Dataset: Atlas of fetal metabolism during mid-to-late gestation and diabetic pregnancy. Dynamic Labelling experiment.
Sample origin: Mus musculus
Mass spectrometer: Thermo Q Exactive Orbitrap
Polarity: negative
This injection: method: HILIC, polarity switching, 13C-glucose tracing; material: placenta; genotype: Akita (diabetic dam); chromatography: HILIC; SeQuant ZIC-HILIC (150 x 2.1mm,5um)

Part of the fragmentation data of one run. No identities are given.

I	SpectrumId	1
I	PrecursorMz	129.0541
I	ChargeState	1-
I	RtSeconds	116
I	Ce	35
ProductMz & Rel. Int. \\
58.992 & 0.15 \\
68.994 & 0.16 \\
85.028 & 0.05 \\
101.060 & 0.05 \\
110.987 & 0.04 \\
129.054 & 1.00 \\

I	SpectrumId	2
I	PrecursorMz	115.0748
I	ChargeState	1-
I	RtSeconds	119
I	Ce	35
ProductMz & Rel. Int. \\
68.994 & 0.01 \\
71.012 & 0.03 \\
71.049 & 0.02 \\
73.039 & 0.01 \\
82.020 & 0.01 \\
115.075 & 1.00 \\

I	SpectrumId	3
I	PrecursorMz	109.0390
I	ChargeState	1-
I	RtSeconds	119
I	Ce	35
ProductMz & Rel. Int. \\
51.348 & 0.95 \\
53.022 & 0.85 \\
75.548 & 0.77 \\
107.318 & 1.00 \\

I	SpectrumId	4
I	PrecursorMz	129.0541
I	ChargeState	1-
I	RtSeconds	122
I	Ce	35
ProductMz & Rel. Int. \\
85.064 & 1.00 \\
113.059 & 0.02 \\

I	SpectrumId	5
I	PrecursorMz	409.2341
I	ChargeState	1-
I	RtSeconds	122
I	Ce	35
ProductMz & Rel. Int. \\
78.957 & 0.31 \\
96.968 & 0.03 \\
152.994 & 1.00 \\
171.005 & 0.03 \\
255.232 & 0.03 \\

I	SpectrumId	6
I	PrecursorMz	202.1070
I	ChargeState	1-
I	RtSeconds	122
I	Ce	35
ProductMz & Rel. Int. \\
59.012 & 0.12 \\
71.012 & 0.08 \\
74.023 & 0.05 \\
88.039 & 1.00 \\
89.042 & 0.42 \\
114.091 & 0.08 \\
130.086 & 0.40 \\
140.106 & 0.08 \\
141.110 & 0.06 \\
157.133 & 0.06 \\
158.117 & 0.46 \\
158.137 & 0.36 \\
187.083 & 0.11 \\
202.107 & 0.97 \\

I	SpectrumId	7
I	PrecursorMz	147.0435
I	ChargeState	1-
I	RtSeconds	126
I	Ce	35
ProductMz & Rel. Int. \\
61.987 & 1.00 \\
72.992 & 0.25 \\
85.028 & 0.41 \\
87.007 & 0.38 \\

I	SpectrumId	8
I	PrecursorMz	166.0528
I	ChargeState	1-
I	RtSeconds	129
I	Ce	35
ProductMz & Rel. Int. \\
77.965 & 0.04 \\
79.956 & 0.06 \\
81.952 & 1.00 \\
82.960 & 0.08 \\
94.020 & 0.04 \\
98.020 & 0.05 \\

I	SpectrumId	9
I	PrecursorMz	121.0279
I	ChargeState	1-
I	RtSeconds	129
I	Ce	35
ProductMz & Rel. Int. \\
79.956 & 0.02 \\
93.033 & 0.09 \\
108.020 & 0.03 \\
121.028 & 1.00 \\

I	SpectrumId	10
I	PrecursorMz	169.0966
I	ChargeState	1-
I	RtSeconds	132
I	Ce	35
ProductMz & Rel. Int. \\
71.012 & 0.07 \\
76.977 & 0.01 \\
81.951 & 0.02 \\
82.029 & 0.01 \\
91.974 & 0.02 \\
125.096 & 0.04 \\
140.070 & 0.03 \\
169.097 & 1.00 \\

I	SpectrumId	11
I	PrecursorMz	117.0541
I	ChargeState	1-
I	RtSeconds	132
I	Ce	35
ProductMz & Rel. Int. \\
59.012 & 0.08 \\
60.992 & 0.03 \\
71.049 & 0.50 \\
73.028 & 0.12 \\
99.924 & 0.08 \\
117.054 & 1.00 \\

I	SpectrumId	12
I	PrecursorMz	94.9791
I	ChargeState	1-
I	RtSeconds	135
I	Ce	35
ProductMz & Rel. Int. \\
76.969 & 1.00 \\
94.979 & 0.59 \\

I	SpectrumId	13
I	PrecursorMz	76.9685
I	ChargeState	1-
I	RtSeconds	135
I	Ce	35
ProductMz & Rel. Int. \\
59.966 & 0.01 \\
76.969 & 1.00 \\

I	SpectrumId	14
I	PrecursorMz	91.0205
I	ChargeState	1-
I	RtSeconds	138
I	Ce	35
ProductMz & Rel. Int. \\
74.989 & 1.00 \\
75.961 & 0.15 \\
91.021 & 0.28 \\

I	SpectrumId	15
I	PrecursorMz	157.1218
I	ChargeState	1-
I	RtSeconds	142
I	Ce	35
ProductMz & Rel. Int. \\
105.923 & 0.03 \\
113.059 & 0.10 \\
113.095 & 0.03 \\
129.973 & 0.02 \\
134.971 & 0.03 \\
157.122 & 1.00 \\

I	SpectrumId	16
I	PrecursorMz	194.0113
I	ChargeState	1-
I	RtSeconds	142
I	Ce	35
ProductMz & Rel. Int. \\
59.037 & 0.02 \\
59.062 & 0.02 \\
79.956 & 0.13 \\
80.964 & 0.17 \\
86.023 & 0.11 \\
106.979 & 0.13 \\
121.990 & 0.04 \\
124.006 & 0.47 \\
144.121 & 0.03 \\
194.011 & 1.00 \\

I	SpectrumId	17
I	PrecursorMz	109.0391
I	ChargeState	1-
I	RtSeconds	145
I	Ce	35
ProductMz & Rel. Int. \\
72.023 & 0.83 \\
77.915 & 0.76 \\
78.354 & 0.89 \\
80.460 & 0.71 \\
85.897 & 0.82 \\
91.186 & 1.00 \\

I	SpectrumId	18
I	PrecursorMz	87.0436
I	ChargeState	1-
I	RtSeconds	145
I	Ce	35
ProductMz & Rel. Int. \\
62.427 & 0.04 \\
62.511 & 0.03 \\
78.227 & 0.04 \\
87.044 & 1.00 \\

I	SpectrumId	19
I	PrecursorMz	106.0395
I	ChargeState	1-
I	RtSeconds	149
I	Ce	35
ProductMz & Rel. Int. \\
64.018 & 0.05 \\
65.013 & 0.15 \\
65.016 & 0.03 \\
69.907 & 0.03 \\
106.039 & 1.00 \\

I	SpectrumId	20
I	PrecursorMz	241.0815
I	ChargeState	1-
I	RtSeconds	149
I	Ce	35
ProductMz & Rel. Int. \\
57.971 & 0.54 \\
66.037 & 0.55 \\
108.145 & 0.67 \\
225.025 & 1.00 \\
225.287 & 0.72 \\

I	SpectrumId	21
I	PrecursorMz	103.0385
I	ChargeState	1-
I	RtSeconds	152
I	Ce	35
ProductMz & Rel. Int. \\
57.033 & 0.36 \\
85.028 & 0.02 \\
101.023 & 0.03 \\
103.038 & 1.00 \\

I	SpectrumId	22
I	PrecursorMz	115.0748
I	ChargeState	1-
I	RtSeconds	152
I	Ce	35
ProductMz & Rel. Int. \\
59.012 & 0.05 \\
64.913 & 0.04 \\
71.012 & 0.25 \\
71.049 & 0.18 \\
115.075 & 1.00 \\

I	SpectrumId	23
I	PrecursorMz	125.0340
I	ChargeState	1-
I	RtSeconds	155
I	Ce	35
ProductMz & Rel. Int. \\
92.980 & 0.05 \\
118.880 & 0.05 \\
125.034 & 1.00 \\

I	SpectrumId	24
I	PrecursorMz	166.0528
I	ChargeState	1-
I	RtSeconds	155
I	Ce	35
ProductMz & Rel. Int. \\
79.956 & 0.36 \\
80.964 & 0.03 \\
166.053 & 1.00 \\

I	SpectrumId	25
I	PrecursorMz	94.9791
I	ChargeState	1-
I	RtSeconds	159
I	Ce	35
ProductMz & Rel. Int. \\
76.968 & 1.00 \\
94.979 & 0.58 \\

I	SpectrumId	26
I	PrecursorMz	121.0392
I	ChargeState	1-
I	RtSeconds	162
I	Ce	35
ProductMz & Rel. Int. \\
79.956 & 0.33 \\
91.975 & 0.05 \\
93.033 & 0.17 \\
94.992 & 0.13 \\
121.039 & 1.00 \\

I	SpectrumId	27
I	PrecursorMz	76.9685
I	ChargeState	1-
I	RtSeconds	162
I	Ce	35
ProductMz & Rel. Int. \\
59.966 & 0.01 \\
76.968 & 1.00 \\

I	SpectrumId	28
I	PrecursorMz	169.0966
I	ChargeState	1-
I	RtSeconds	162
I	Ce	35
ProductMz & Rel. Int. \\
71.012 & 0.07 \\
89.933 & 0.02 \\
92.858 & 0.02 \\
125.096 & 0.10 \\
125.106 & 0.02 \\
145.851 & 0.02 \\
169.097 & 1.00 \\

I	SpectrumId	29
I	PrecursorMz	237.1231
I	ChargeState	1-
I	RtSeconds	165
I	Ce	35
ProductMz & Rel. Int. \\
124.006 & 0.03 \\
143.815 & 0.02 \\
146.096 & 0.02 \\
155.139 & 0.02 \\
193.133 & 0.17 \\
237.123 & 1.00 \\

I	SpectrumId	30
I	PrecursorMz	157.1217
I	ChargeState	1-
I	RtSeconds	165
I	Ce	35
ProductMz & Rel. Int. \\
85.956 & 0.02 \\
87.001 & 0.03 \\
113.059 & 0.10 \\
157.122 & 1.00 \\
